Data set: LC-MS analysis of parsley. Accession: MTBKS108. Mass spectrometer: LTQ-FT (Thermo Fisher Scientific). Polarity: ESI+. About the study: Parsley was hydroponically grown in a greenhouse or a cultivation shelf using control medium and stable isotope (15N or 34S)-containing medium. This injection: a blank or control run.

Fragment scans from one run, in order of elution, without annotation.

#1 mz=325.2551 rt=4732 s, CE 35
307.2296, Intensität 4116
269.1945, Intensität 10000
268.1297, Intensität 3411
247.2743, Intensität 1190

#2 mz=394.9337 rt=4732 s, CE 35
386.1301, Intensität 988
385.1406, Intensität 908
377.3766, Intensität 10000
376.7053, Intensität 3210
349.3572, Intensität 428
337.3884, Intensität 781
295.3126, Intensität 550

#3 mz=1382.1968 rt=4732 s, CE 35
1321.4980, Intensität 10000
1302.3362, Intensität 4961

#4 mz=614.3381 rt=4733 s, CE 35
596.2151, Intensität 10000
595.3719, Intensität 7666
581.7993, Intensität 2515
579.0798, Intensität 4998
572.7873, Intensität 2671
568.3691, Intensität 2646
567.5919, Intensität 4731
566.1714, Intensität 3057
560.9130, Intensität 3428
518.6763, Intensität 2559
515.4804, Intensität 3420
514.7053, Intensität 5381
415.4158, Intensität 3259
395.8332, Intensität 5527
395.0482, Intensität 3340
378.4484, Intensität 3901
343.3690, Intensität 3098
327.1810, Intensität 2505

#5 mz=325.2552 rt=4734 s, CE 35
307.3052, Intensität 2854
269.1493, Intensität 10000
268.1708, Intensität 2483
247.3026, Intensität 1210

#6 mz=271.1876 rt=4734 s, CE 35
253.2072, Intensität 10000
243.2046, Intensität 886
211.1225, Intensität 846
177.1529, Intensität 443
171.0901, Intensität 1049
164.9771, Intensität 515
157.1972, Intensität 547
143.0300, Intensität 696
109.0465, Intensität 437
95.0277, Intensität 536
76.9721, Intensität 472

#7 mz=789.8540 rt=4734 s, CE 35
772.4170, Intensität 4294
771.5532, Intensität 10000
767.1379, Intensität 8975
757.0189, Intensität 4268
746.2105, Intensität 6021
731.6087, Intensität 2678
729.5865, Intensität 6040
684.7580, Intensität 3323
627.3918, Intensität 2534
568.4936, Intensität 2551
535.9932, Intensität 4062
509.4043, Intensität 2722
469.3120, Intensität 2847
461.1237, Intensität 2495
385.3965, Intensität 2891
353.0935, Intensität 4844
279.8740, Intensität 4307
253.1367, Intensität 2998

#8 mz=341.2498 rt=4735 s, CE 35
324.2684, Intensität 10000
323.2608, Intensität 7451
248.3078, Intensität 423
247.3120, Intensität 585
121.0679, Intensität 427
109.1202, Intensität 483

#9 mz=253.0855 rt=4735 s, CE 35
238.1820, Intensität 1245
235.1701, Intensität 1595
234.2473, Intensität 849
225.1718, Intensität 1534
197.1281, Intensität 550
174.9950, Intensität 575
152.0488, Intensität 760
151.0322, Intensität 10000
129.0220, Intensität 1193

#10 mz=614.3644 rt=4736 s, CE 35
604.8577, Intensität 4229
597.3752, Intensität 4121
596.1854, Intensität 10000
595.3092, Intensität 2781
591.0057, Intensität 3962
586.9941, Intensität 3113
577.4075, Intensität 2073
567.7182, Intensität 3435
561.2088, Intensität 4221
554.6296, Intensität 4001
539.4788, Intensität 2208
514.5113, Intensität 4524
509.4052, Intensität 3457
461.7524, Intensität 2910
400.2454, Intensität 2219
382.2394, Intensität 2683
365.9535, Intensität 2354
313.2947, Intensität 2698

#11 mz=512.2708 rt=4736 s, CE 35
493.7305, Intensität 10000
481.4615, Intensität 1912
470.8971, Intensität 2317
469.1750, Intensität 2252
466.0057, Intensität 4761
453.5062, Intensität 1626
452.2784, Intensität 5283
440.2809, Intensität 3313
430.3925, Intensität 1967
407.3926, Intensität 2032
368.3642, Intensität 1589
296.1918, Intensität 2747
295.2019, Intensität 2708
280.2755, Intensität 1338
259.1520, Intensität 1913
247.8489, Intensität 1423
209.1382, Intensität 4441
207.1400, Intensität 2800

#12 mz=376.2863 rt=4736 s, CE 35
366.9330, Intensität 3657
362.2661, Intensität 977
359.2928, Intensität 9858
358.4314, Intensität 10000
355.2920, Intensität 1613
347.9241, Intensität 1803
341.3347, Intensität 6670
334.9907, Intensität 4314
333.3285, Intensität 2571
330.8633, Intensität 2230
313.0134, Intensität 1675
289.3357, Intensität 1898
263.2271, Intensität 1136
255.0365, Intensität 1039
242.0315, Intensität 1344
226.2005, Intensität 1523
163.1833, Intensität 1819
115.1163, Intensität 1300

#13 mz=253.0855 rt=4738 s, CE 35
238.0665, Intensität 1434
235.2363, Intensität 1460
225.1938, Intensität 1201
217.1434, Intensität 538
197.1515, Intensität 654
185.1773, Intensität 412
179.1018, Intensität 484
152.0877, Intensität 738
150.9705, Intensität 10000
129.0542, Intensität 1183

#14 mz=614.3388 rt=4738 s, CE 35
599.3126, Intensität 2157
596.7026, Intensität 2104
595.8454, Intensität 9683
578.2385, Intensität 1865
570.3285, Intensität 3931
569.1943, Intensität 3689
568.4119, Intensität 5117
567.6941, Intensität 2015
554.4680, Intensität 4910
553.4533, Intensität 2761
541.7757, Intensität 2179
514.8260, Intensität 10000
514.1899, Intensität 7451
484.6675, Intensität 1901
481.4675, Intensität 2335
474.3628, Intensität 4949
269.1603, Intensität 2869
219.1862, Intensität 2422

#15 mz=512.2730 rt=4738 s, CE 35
496.9387, Intensität 1987
495.5018, Intensität 1814
494.4710, Intensität 10000
493.8260, Intensität 2856
491.9567, Intensität 1902
488.6575, Intensität 2405
484.1061, Intensität 1724
469.1618, Intensität 2673
467.5578, Intensität 1127
466.3222, Intensität 2397
461.8551, Intensität 1638
452.3445, Intensität 1113
386.3071, Intensität 1973
379.3231, Intensität 1702
366.7875, Intensität 1389
235.1555, Intensität 1564
183.0888, Intensität 1395
161.1563, Intensität 1152

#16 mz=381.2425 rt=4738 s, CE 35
365.2613, Intensität 10000
342.0173, Intensität 1477

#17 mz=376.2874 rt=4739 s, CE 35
366.8817, Intensität 4705
359.0387, Intensität 10000
358.2487, Intensität 9302
354.3943, Intensität 1420
352.7423, Intensität 920
341.2310, Intensität 6445
334.8665, Intensität 6362
333.2920, Intensität 1514
327.2768, Intensität 1738
319.9094, Intensität 1611
314.2547, Intensität 1393
305.2504, Intensität 1327
286.2434, Intensität 1238
272.2073, Intensität 2275
223.2672, Intensität 1042
179.8420, Intensität 1335
178.1025, Intensität 936
175.1540, Intensität 1000

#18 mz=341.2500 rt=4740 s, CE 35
323.2991, Intensität 10000

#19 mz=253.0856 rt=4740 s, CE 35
238.0592, Intensität 2258
235.1291, Intensität 1421
225.1904, Intensität 1791
217.1120, Intensität 466
197.1879, Intensität 926
183.1275, Intensität 471
178.8001, Intensität 490
169.0918, Intensität 520
167.0982, Intensität 1221
152.1151, Intensität 629
151.0593, Intensität 10000
128.9586, Intensität 1543

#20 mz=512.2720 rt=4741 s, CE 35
494.3346, Intensität 10000
493.4381, Intensität 3213
482.3677, Intensität 1901
478.2601, Intensität 2054
474.3355, Intensität 2952
469.9727, Intensität 2759
468.5156, Intensität 1929
467.7803, Intensität 2235
459.3895, Intensität 3374
452.4661, Intensität 2483
427.5131, Intensität 5796
423.0069, Intensität 4648
406.0816, Intensität 2391
398.4268, Intensität 3208
381.2117, Intensität 1864
347.3499, Intensität 2129
300.8831, Intensität 3225
273.0594, Intensität 3667

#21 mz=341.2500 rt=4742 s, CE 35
324.2824, Intensität 10000
323.2506, Intensität 9131
314.3624, Intensität 1098
247.2947, Intensität 598
149.1076, Intensität 456
135.0555, Intensität 670

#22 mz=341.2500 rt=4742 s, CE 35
323.2758, Intensität 10000
247.2817, Intensität 603
135.0185, Intensität 471

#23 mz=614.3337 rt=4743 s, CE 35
605.8782, Intensität 2759
597.4868, Intensität 2247
596.3942, Intensität 10000
595.6161, Intensität 9868
591.4031, Intensität 4336
588.4923, Intensität 2244
569.8121, Intensität 2676
568.4632, Intensität 3669
567.6937, Intensität 2416
553.6955, Intensität 1743
551.8390, Intensität 1522
514.6914, Intensität 7114
497.5062, Intensität 1827
439.1584, Intensität 2186
397.2864, Intensität 1703
378.3442, Intensität 1700
360.3406, Intensität 1958
283.1695, Intensität 2235

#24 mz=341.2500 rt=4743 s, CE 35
324.2727, Intensität 10000
323.2687, Intensität 8530
247.2750, Intensität 731
135.0141, Intensität 518
121.0201, Intensität 595

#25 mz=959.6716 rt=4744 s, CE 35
957.8593, Intensität 1561
955.4882, Intensität 2681
949.5154, Intensität 1969
942.7326, Intensität 988
941.4492, Intensität 10000
939.3545, Intensität 1317
931.7493, Intensität 1772
924.4957, Intensität 1816
920.9263, Intensität 1649
912.7485, Intensität 905
904.5832, Intensität 1606
871.5960, Intensität 1244
815.1958, Intensität 1616
726.9427, Intensität 977
704.9415, Intensität 2534
693.1937, Intensität 978
595.3754, Intensität 2363
495.3466, Intensität 2061

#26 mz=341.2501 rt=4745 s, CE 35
323.3855, Intensität 10000
322.7354, Intensität 620
247.2783, Intensität 565

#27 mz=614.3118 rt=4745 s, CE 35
605.9294, Intensität 894
604.5046, Intensität 740
597.4669, Intensität 2260
596.1862, Intensität 10000
573.1453, Intensität 2639
571.0781, Intensität 740
568.1529, Intensität 4736
514.6107, Intensität 3313
507.1440, Intensität 911
475.4626, Intensität 890
474.3268, Intensität 952
466.7602, Intensität 1221
447.6674, Intensität 905
396.3692, Intensität 806
395.3074, Intensität 770
367.2174, Intensität 735
283.1364, Intensität 1156
251.1864, Intensität 1364

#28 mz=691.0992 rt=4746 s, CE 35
683.4180, Intensität 2583
673.1752, Intensität 10000
672.5525, Intensität 7803
658.5858, Intensität 1460
656.7958, Intensität 2460
655.3256, Intensität 1466
645.0734, Intensität 1925
628.4489, Intensität 2136
619.2171, Intensität 1486
602.6458, Intensität 1471
589.5403, Intensität 1521
564.6558, Intensität 1857
541.3477, Intensität 2637
479.0010, Intensität 1573
464.4780, Intensität 2727
421.3457, Intensität 1558
326.7062, Intensität 1434
216.2619, Intensität 1930

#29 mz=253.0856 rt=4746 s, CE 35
251.1560, Intensität 485
239.1550, Intensität 875
238.0658, Intensität 1274
236.0927, Intensität 949
235.2557, Intensität 1003
226.2403, Intensität 1288
225.1123, Intensität 2035
217.9919, Intensität 498
217.1600, Intensität 622
213.1463, Intensität 1104
207.2229, Intensität 472
197.0278, Intensität 542
194.1339, Intensität 454
152.0649, Intensität 2423
151.0205, Intensität 10000
129.9494, Intensität 537
129.0282, Intensität 1621
123.0611, Intensität 735

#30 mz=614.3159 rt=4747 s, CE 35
597.3782, Intensität 1433
596.3192, Intensität 5151
595.4023, Intensität 4758
593.8419, Intensität 1500
578.2350, Intensität 1135
575.4080, Intensität 1493
568.2365, Intensität 2098
556.0961, Intensität 1439
539.8762, Intensität 1056
524.3121, Intensität 1079
514.6052, Intensität 10000
474.5765, Intensität 1125
443.3127, Intensität 1220
404.4197, Intensität 1223
398.4046, Intensität 1231
377.1974, Intensität 1230
326.3608, Intensität 1112
300.9486, Intensität 1185
